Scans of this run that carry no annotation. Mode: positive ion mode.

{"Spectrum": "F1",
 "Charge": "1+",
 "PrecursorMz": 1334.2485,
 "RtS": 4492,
 "peaks": [[612.6865, 10], [681.6642, 8], [821.0093, 8], [1161.2246, 9], [1228.2540, 11], [1235.0955, 10], [1272.5710, 9], [1316.2970, 61], [1317.2529, 100], [1318.0485, 9]]}

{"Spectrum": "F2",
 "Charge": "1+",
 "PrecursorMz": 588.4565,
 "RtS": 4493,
 "peaks": [[142.0174, 44], [156.0977, 10], [458.3082, 9], [471.1341, 12], [477.3352, 10], [528.3802, 16], [529.4282, 10], [569.9185, 15], [570.5496, 100], [571.4886, 38]]}

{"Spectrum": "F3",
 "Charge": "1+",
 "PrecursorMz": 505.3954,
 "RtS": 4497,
 "peaks": [[174.0428, 6], [364.4199, 6], [411.2573, 7], [417.2729, 10], [445.3510, 28], [447.3117, 14], [469.5177, 11], [487.4568, 100], [488.3957, 51], [489.4121, 8]]}

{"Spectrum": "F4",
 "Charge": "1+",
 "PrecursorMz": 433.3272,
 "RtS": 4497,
 "peaks": [[85.0760, 28], [127.0733, 51], [141.0858, 55], [275.0883, 100], [289.0749, 83], [293.1689, 22], [307.1194, 30], [320.9527, 50], [322.8607, 38], [415.2566, 24]]}

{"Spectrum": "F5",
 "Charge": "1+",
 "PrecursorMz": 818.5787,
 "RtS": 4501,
 "peaks": [[184.0164, 100], [184.9294, 10], [521.5193, 3], [601.5909, 3], [663.5325, 26], [677.6791, 4], [758.6311, 3], [799.7545, 5], [800.7275, 13], [801.7803, 7]]}

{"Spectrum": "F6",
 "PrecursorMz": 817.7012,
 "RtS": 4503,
 "peaks": [[183.9926, 100], [184.9655, 11], [185.9950, 4], [676.6155, 3], [799.6998, 25], [800.6746, 5]]}

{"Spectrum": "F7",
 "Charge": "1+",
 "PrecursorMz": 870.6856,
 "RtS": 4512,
 "peaks": [[183.9850, 100], [549.4490, 7], [551.4889, 11], [573.5428, 6], [575.5253, 5], [597.4578, 9], [599.6048, 4], [625.6100, 7], [852.8456, 6], [853.7186, 24]]}

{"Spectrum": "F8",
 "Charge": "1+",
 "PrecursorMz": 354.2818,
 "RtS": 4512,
 "peaks": [[103.0612, 100], [175.0257, 62], [336.1600, 6], [337.1947, 31]]}

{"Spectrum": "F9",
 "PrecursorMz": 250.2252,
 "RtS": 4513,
 "peaks": [[138.0630, 100], [140.0685, 21], [153.0616, 26], [178.1079, 46], [179.1065, 31], [190.0694, 29], [191.0349, 4], [193.1121, 46], [232.2032, 12], [233.1738, 6]]}

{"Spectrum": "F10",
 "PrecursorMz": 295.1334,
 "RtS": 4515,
 "peaks": [[98.0956, 96], [109.1002, 67], [123.0792, 93], [124.1116, 69], [138.1267, 78], [139.1252, 56], [220.1676, 72], [235.1776, 100], [277.1547, 57], [277.1927, 91]]}

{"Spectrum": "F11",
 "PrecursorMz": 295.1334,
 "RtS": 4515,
 "peaks": [[222.2209, 24], [223.2466, 24], [235.2143, 32], [237.1138, 44], [238.1819, 35], [251.2367, 12], [253.2303, 10], [259.2626, 11], [277.2208, 100], [278.2107, 21]]}

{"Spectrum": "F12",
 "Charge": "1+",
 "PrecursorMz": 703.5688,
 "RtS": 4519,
 "peaks": [[184.0129, 100], [364.2456, 8], [365.3312, 7], [685.5739, 22], [686.6151, 7]]}

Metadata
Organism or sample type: Mus musculus
Study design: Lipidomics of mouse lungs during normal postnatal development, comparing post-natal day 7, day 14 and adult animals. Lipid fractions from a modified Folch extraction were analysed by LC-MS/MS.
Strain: C57BL/6J
Material: lung
Method: LC-MS/MS lipidomics, HSS T3 column, Velos Orbitrap, positive mode
Title: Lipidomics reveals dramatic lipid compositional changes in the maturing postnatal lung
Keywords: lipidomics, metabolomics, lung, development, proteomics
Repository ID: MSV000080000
